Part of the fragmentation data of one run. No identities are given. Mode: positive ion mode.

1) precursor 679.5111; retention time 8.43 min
195.217 1
199.169 1
227.196 1
229.142 1
252.268 1
255.226 1
351.350 1
455.210 1
631.401 1
676.580 2
677.432 1
677.469 1
677.574 1
679.511 100

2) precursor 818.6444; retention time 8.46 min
227.201 100
228.204 15
309.279 83
310.283 18
311.286 3
814.611 40
815.613 24
816.620 5

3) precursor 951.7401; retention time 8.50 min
227.200 100
228.204 14
255.231 97
256.235 18
283.262 93
284.267 16
285.265 2
311.294 99
312.297 18
313.299 2
355.319 2
359.278 3

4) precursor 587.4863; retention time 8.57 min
145.101 6
171.138 24
199.167 41
227.200 100
228.205 6
255.232 83
256.234 28
283.260 47
284.267 14
311.294 17
312.311 5
524.498 13
525.511 8
566.521 4

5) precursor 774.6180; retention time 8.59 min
227.200 100
228.203 10
309.279 69
310.281 19
311.287 3
770.583 52
771.586 36
772.591 7

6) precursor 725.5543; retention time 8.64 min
227.199 1
255.230 1
725.553 100

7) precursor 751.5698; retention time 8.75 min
227.198 2
283.259 1
310.274 1
469.312 1
694.568 1
748.531 1
748.573 2
748.632 2
749.505 1
749.624 1
749.688 1
751.568 100

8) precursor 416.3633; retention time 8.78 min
95.086 3
122.071 6
123.080 8
135.079 3
150.066 10
151.075 100
152.081 10
164.077 3
173.096 4
177.089 16
191.106 20
192.109 3
205.123 6
416.364 81

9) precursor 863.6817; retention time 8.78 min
227.200 100
228.203 12
229.205 3
255.230 27
256.234 4
283.263 22
284.266 4
311.294 89
312.297 20

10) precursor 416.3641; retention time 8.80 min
95.085 3
122.072 3
123.080 4
135.081 3
149.096 2
150.067 8
151.075 68
152.079 5
165.091 2
177.091 7
191.105 16
192.112 3
205.123 7
416.364 100

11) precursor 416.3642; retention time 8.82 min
95.085 4
122.072 4
123.080 11
135.081 4
137.059 2
150.067 16
151.075 100
152.079 9
165.091 3
177.090 9
191.105 20
192.108 3
205.122 7
416.365 100

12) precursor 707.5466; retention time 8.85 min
227.199 1
255.232 1
283.263 1
507.368 1
704.608 11
705.608 5
707.544 100

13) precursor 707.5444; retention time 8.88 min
227.199 1
228.201 1
507.363 1
704.606 2
705.604 1
707.543 100

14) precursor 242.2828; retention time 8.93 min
159.055 13
242.282 100

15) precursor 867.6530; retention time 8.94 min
197.081 1
227.196 3
255.231 8
256.231 2
309.275 4
310.280 2
311.293 2
585.402 1
649.489 1
745.459 1
863.708 2
864.715 9
865.723 3
867.655 100

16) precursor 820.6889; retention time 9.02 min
117.090 2
227.202 5
255.232 38
256.240 5
283.262 13
309.277 23
310.280 7
311.293 12
312.298 3
532.039 2
541.367 2
817.583 2
818.672 12
820.684 100

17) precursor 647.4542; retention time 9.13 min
147.117 15
189.165 2
235.050 8
291.112 13
292.121 3
347.140 2
347.179 19
348.178 2
423.204 3
441.290 5
442.292 2
591.395 4
638.680 2
647.458 100

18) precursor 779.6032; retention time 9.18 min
227.199 1
255.233 2
256.236 1
283.263 1
309.277 1
311.290 1
497.343 1
551.399 1
775.666 1
776.577 1
776.662 16
777.661 7
779.601 100

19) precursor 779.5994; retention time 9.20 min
227.200 1
255.231 3
256.236 1
283.264 1
309.278 1
310.283 1
311.292 2
497.357 1
776.661 12
777.664 6
779.602 100

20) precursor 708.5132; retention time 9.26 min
251.048 8
327.078 27
383.140 18
439.203 34
440.206 8
495.269 67
496.272 15
551.327 12
607.390 23
608.396 8
663.455 100
664.457 44
665.459 8
708.512 15

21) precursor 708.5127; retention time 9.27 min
251.047 13
327.077 37
383.140 23
439.203 41
440.207 14
495.265 81
496.269 27
551.333 18
552.325 11
607.390 16
608.398 9
663.455 100
664.454 30
708.513 18

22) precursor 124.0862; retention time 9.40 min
83.058 14
124.086 100

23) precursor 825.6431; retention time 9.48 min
283.264 2
284.261 1
569.408 1
821.692 1
825.645 100

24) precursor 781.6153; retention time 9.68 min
283.262 1
781.615 100

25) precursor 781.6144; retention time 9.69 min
283.260 2
284.266 1
781.615 100

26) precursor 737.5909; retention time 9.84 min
283.252 1
292.109 2
453.313 1
481.354 1
486.274 1
605.777 1
726.078 1
733.051 1
733.229 1
735.198 1
735.473 1
737.587 100

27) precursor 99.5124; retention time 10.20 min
74.937 4
78.001 9
87.000 16
88.006 34
89.004 8
89.937 5
96.013 8
97.010 100
98.007 16

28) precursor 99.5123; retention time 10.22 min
79.998 6
85.945 5
87.004 42
87.032 7
88.004 5
96.009 12
97.009 100
97.983 3
98.008 20

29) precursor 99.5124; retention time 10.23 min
78.001 9
79.021 13
87.003 18
88.006 16
90.947 6
96.010 27
97.009 100
97.984 13
98.004 11

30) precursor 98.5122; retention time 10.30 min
87.002 16
88.023 11
96.010 100
97.010 43

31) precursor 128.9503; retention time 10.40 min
106.985 14
108.954 10
114.969 100
115.978 8
116.953 5
128.948 68

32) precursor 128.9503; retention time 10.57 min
114.956 13
114.971 99
115.973 23
117.981 14
128.952 100

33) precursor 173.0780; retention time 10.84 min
108.991 11
112.957 16
113.940 15
126.973 14
130.968 13
131.974 15
132.001 43
138.967 15
141.023 16
148.974 100
150.014 37
155.973 13
169.966 13
173.076 99

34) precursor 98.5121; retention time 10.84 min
85.986 12
86.007 9
87.004 43
88.952 6
90.946 5
95.014 6
96.008 100

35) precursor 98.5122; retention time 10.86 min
78.000 22
82.996 15
87.004 58
90.951 39
95.012 24
96.010 100

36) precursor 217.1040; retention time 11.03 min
113.966 7
133.924 6
142.964 6
151.939 11
157.964 9
171.946 9
175.976 7
176.835 8
185.913 9
189.010 8
199.091 8
204.948 11
212.983 10
217.103 100

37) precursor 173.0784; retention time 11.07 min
84.959 26
90.949 12
107.949 16
126.969 11
131.974 12
132.008 12
143.996 11
148.975 100
149.942 16
150.010 24
150.969 12
153.952 12
155.970 21
173.079 64

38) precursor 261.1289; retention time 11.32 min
200.193 14
217.219 23
227.921 5
234.956 10
237.942 9
246.933 11
249.923 15
259.124 20
261.131 100

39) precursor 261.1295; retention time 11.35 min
85.064 10
98.984 8
133.983 13
143.976 14
184.990 15
198.922 15
207.899 17
247.901 12
261.133 100

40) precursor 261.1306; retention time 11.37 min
107.089 14
110.080 6
149.938 5
156.996 7
201.204 7
215.929 14
218.927 7
236.878 9
238.953 6
249.043 6
259.109 11
261.132 100

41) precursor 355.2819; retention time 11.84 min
117.070 6
123.116 4
195.133 3
219.276 2
221.155 5
303.235 6
336.347 6
349.921 5
353.195 3
353.304 5
355.281 100

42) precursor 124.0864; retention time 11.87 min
83.061 9
124.086 100

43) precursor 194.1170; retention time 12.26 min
107.051 7
135.045 18
194.119 100

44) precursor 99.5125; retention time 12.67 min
74.938 9
79.990 15
87.004 97
88.004 49
96.010 38
97.009 100

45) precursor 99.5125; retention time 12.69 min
78.001 7
78.999 5
87.005 47
87.905 3
88.004 5
96.009 50
96.109 5
97.009 100
98.007 15

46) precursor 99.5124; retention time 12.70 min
75.945 7
87.004 97
88.005 36
92.949 9
96.007 17
96.122 4
97.009 100
97.091 13

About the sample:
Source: Homo sapiens
Mass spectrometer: maXis
Material: feces (swab extract)
Extract: 90% ethanol-water
Project: AMG Veg 500 09222016
Accession: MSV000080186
